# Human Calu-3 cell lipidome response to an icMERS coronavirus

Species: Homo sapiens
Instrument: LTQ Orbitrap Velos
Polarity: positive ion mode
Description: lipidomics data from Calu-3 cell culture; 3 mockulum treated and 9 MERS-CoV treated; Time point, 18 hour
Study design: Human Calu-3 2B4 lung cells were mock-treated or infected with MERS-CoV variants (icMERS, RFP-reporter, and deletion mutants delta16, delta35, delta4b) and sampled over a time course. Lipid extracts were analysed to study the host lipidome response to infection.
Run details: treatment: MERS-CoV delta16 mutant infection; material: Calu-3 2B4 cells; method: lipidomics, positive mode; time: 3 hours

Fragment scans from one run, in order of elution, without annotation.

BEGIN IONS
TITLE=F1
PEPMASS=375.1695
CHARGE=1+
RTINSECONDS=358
263.046 100
270.241 2
290.185 2
291.169 6
292.173 2
300.170 3
319.108 88
356.232 1
375.171 21
END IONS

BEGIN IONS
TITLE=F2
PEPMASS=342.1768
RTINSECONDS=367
91.052 16
111.005 11
152.103 9
171.998 9
174.969 13
187.223 10
209.772 9
219.101 12
236.201 12
240.202 10
250.038 16
254.140 21
279.195 15
282.159 17
284.085 8
297.222 21
306.273 22
307.230 20
310.237 10
324.294 100
325.202 50
326.160 12
END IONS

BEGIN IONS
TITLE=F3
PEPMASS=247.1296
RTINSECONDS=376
109.101 7
121.068 5
123.063 5
124.069 6
125.001 12
135.088 19
136.960 6
149.151 39
151.132 7
163.103 8
165.206 4
173.109 18
177.077 8
187.048 11
189.127 12
191.118 13
201.101 37
203.059 4
205.164 19
219.095 85
229.094 100
230.097 15
END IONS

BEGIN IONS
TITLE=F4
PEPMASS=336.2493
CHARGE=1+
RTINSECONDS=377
83.040 4
137.100 4
181.115 4
218.205 3
233.039 3
235.299 3
238.241 4
252.283 18
256.284 3
266.208 3
273.265 8
276.241 15
277.237 6
278.285 14
292.331 8
294.137 3
300.313 5
304.331 3
306.211 10
308.282 4
318.211 100
319.195 20
END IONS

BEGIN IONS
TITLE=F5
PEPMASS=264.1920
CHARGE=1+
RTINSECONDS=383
149.059 3
150.063 2
183.080 1
184.084 1
189.090 1
190.096 1
222.976 4
232.133 1
246.159 1
246.183 1
247.170 1
264.193 100
END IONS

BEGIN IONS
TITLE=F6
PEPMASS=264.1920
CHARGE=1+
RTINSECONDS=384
123.059 10
142.106 9
149.007 17
150.175 20
151.970 5
166.174 5
190.184 14
204.204 7
205.157 12
206.186 10
207.241 6
211.169 5
218.161 8
219.213 13
220.206 5
223.147 6
229.261 11
232.235 34
236.117 22
245.297 15
246.150 100
247.194 82
END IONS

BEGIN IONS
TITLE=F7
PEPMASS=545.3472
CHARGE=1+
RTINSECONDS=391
237.079 27
294.816 24
311.209 21
353.322 53
355.207 21
369.358 54
413.322 24
425.367 35
429.348 100
453.433 43
469.386 50
471.310 53
482.189 20
485.401 33
487.237 52
516.688 20
517.669 45
526.982 49
527.788 79
528.589 62
533.326 23
537.121 21
END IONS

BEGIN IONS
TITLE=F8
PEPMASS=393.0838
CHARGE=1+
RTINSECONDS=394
141.070 3
151.015 5
159.080 1
163.015 11
169.076 1
175.015 5
181.025 1
227.046 4
239.046 6
243.078 1
254.981 1
260.992 2
292.201 2
293.205 6
337.023 100
348.227 1
393.085 44
END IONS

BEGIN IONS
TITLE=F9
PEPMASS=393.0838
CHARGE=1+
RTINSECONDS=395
292.187 16
293.212 28
337.033 100
337.906 1
348.266 3
374.402 1
375.335 2
376.348 1
END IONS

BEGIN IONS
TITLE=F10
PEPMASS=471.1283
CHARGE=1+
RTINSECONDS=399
195.149 26
197.191 15
313.291 17
339.090 38
353.259 13
372.238 12
379.208 12
381.918 14
383.330 19
385.356 19
386.099 15
387.144 14
397.177 17
408.502 17
411.310 37
413.299 41
426.505 12
439.288 18
452.380 26
453.315 100
454.430 42
462.842 33
END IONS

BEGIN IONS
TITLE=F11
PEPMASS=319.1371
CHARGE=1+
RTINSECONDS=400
128.953 1
149.059 1
157.049 1
218.101 2
261.146 1
263.046 100
275.173 2
302.216 1
END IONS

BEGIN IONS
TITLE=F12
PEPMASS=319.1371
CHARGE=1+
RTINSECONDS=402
123.066 1
149.146 1
151.049 2
171.193 2
181.181 1
190.989 2
193.168 1
213.066 3
221.195 1
243.187 2
259.098 4
261.081 6
263.056 100
264.002 7
271.234 1
273.089 38
275.292 3
277.190 4
283.265 3
291.260 4
301.320 17
302.200 13
END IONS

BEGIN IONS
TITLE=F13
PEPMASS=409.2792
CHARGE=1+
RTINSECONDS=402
98.993 13
101.059 18
102.053 13
128.953 27
179.046 21
265.129 15
292.201 100
298.046 12
335.179 17
347.279 13
349.195 24
392.162 13
END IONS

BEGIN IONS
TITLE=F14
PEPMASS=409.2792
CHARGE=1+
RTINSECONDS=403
101.046 4
123.049 5
217.076 4
223.129 4
255.195 4
272.114 4
275.122 5
277.100 6
279.171 5
291.219 6
293.237 6
309.091 5
311.274 4
323.320 6
335.307 6
349.173 15
350.040 4
351.197 18
374.394 6
381.326 5
391.399 45
392.278 100
END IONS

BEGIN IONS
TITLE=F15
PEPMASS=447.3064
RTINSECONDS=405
85.043 28
99.109 24
141.026 100
289.052 98
294.335 17
307.156 37
345.156 10
363.185 7
370.659 9
387.064 8
388.065 14
389.183 26
391.281 8
401.373 11
402.465 15
403.344 15
411.245 9
415.462 7
429.241 46
430.251 42
431.190 59
438.448 12
END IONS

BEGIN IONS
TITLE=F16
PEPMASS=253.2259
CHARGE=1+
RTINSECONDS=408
100.126 4
111.096 4
123.114 4
137.069 4
139.094 4
163.125 4
171.164 3
175.092 5
177.125 4
179.168 5
193.125 8
195.065 12
196.156 4
197.151 7
207.211 9
211.079 11
217.135 25
218.032 3
221.132 4
225.194 23
235.144 100
236.233 8
END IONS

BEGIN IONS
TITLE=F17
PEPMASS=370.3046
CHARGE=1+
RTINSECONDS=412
95.118 5
116.967 36
120.882 6
132.102 29
193.819 6
195.036 100
211.972 6
235.129 5
268.947 7
334.235 31
340.000 6
368.289 6
END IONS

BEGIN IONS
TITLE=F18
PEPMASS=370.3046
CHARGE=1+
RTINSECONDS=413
113.999 8
195.041 19
237.108 9
238.123 13
239.233 11
254.250 9
261.292 8
286.034 19
294.365 23
295.147 8
297.313 12
310.243 30
311.071 23
312.258 27
313.231 21
326.228 9
327.280 9
329.005 83
334.311 67
335.336 11
352.210 100
353.250 70
END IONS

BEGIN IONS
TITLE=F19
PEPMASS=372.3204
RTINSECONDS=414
187.174 5
227.183 3
240.193 6
260.264 4
270.135 8
271.122 6
287.101 6
288.199 100
289.221 37
295.264 4
309.187 8
311.359 6
312.280 7
314.176 7
326.272 6
327.299 18
328.246 7
331.239 4
334.354 7
336.365 5
354.232 53
355.346 78
END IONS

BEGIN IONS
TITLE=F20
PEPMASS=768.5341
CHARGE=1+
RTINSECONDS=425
361.111 24
393.457 50
428.440 33
465.299 24
485.313 24
531.297 25
561.617 21
598.140 26
670.541 97
683.110 53
684.147 41
687.364 22
708.463 43
709.486 44
725.084 36
726.082 30
738.128 22
750.651 65
751.531 100
752.361 34
757.212 62
759.274 22
END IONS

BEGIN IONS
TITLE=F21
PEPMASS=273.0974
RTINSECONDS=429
109.064 19
116.968 30
125.107 55
149.059 51
151.075 22
161.096 21
175.112 26
187.112 20
189.127 25
199.111 23
207.186 31
213.127 25
215.106 67
217.157 19
227.143 26
227.178 40
231.137 56
245.115 23
245.155 33
245.190 100
255.138 100
255.174 61
END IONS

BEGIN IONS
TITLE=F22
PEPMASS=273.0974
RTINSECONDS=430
107.141 4
149.147 8
161.183 4
175.225 11
184.958 6
189.204 5
201.063 4
203.118 14
205.155 6
207.234 30
213.047 74
215.186 18
217.206 9
226.262 4
227.143 19
229.180 8
231.202 17
237.178 13
241.209 9
245.151 36
255.158 100
256.085 20
END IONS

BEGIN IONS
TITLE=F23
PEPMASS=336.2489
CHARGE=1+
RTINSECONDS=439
133.047 2
171.107 3
177.089 2
202.153 2
206.065 2
214.169 2
217.161 2
226.046 2
231.279 2
234.163 3
238.192 3
252.203 8
277.203 2
278.110 4
279.218 4
290.267 6
300.362 4
301.297 2
304.272 8
308.311 2
318.243 100
319.312 21
END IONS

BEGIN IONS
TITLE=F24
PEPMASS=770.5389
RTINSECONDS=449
208.076 24
351.359 28
363.430 21
394.266 48
395.296 100
465.416 23
545.417 29
563.921 21
582.348 25
585.651 55
659.395 32
665.401 31
680.377 29
686.357 37
708.382 34
710.741 30
726.755 38
739.283 32
752.708 68
753.528 99
756.768 41
761.802 22
END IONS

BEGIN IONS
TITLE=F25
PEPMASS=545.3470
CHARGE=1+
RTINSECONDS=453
170.072 87
239.074 11
333.120 10
376.334 100
377.358 12
413.063 16
425.294 20
427.324 17
429.678 12
460.353 13
464.070 10
468.496 10
471.452 19
485.197 19
487.212 57
500.157 10
501.197 13
510.029 23
517.556 11
526.480 13
527.379 31
528.308 24
END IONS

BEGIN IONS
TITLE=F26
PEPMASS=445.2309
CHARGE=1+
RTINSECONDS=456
307.239 5
311.242 4
313.068 3
324.261 4
333.076 5
341.047 3
343.231 6
357.392 7
359.135 5
363.133 6
376.445 5
377.309 14
385.376 14
386.840 6
387.445 5
399.307 4
401.100 8
409.238 10
427.250 30
428.426 20
429.101 100
436.743 12
END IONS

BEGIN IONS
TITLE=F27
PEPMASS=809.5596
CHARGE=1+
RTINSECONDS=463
207.958 15
432.294 16
433.311 24
434.274 100
525.492 29
543.208 16
603.656 17
605.659 18
624.624 32
625.635 25
628.416 26
704.574 16
712.736 27
723.003 48
723.746 47
749.320 19
750.409 15
764.451 15
766.271 21
778.410 20
791.471 41
800.452 16
END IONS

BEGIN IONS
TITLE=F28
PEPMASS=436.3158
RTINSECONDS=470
278.138 5
316.203 8
318.060 3
323.057 5
324.050 4
324.992 8
335.183 3
352.001 7
364.243 5
366.169 3
371.834 4
376.300 26
377.339 100
378.416 40
379.302 9
391.345 9
393.148 6
400.169 4
401.368 6
418.414 48
419.363 35
428.083 6
END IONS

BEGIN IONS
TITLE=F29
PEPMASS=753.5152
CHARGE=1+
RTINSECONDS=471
90.052 5
92.055 4
120.029 6
274.758 5
330.793 5
362.073 5
370.423 5
376.259 52
377.261 100
378.266 58
689.098 5
738.497 6
END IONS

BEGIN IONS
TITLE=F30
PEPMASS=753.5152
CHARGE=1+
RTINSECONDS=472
376.234 57
377.234 100
378.234 65
694.001 1
END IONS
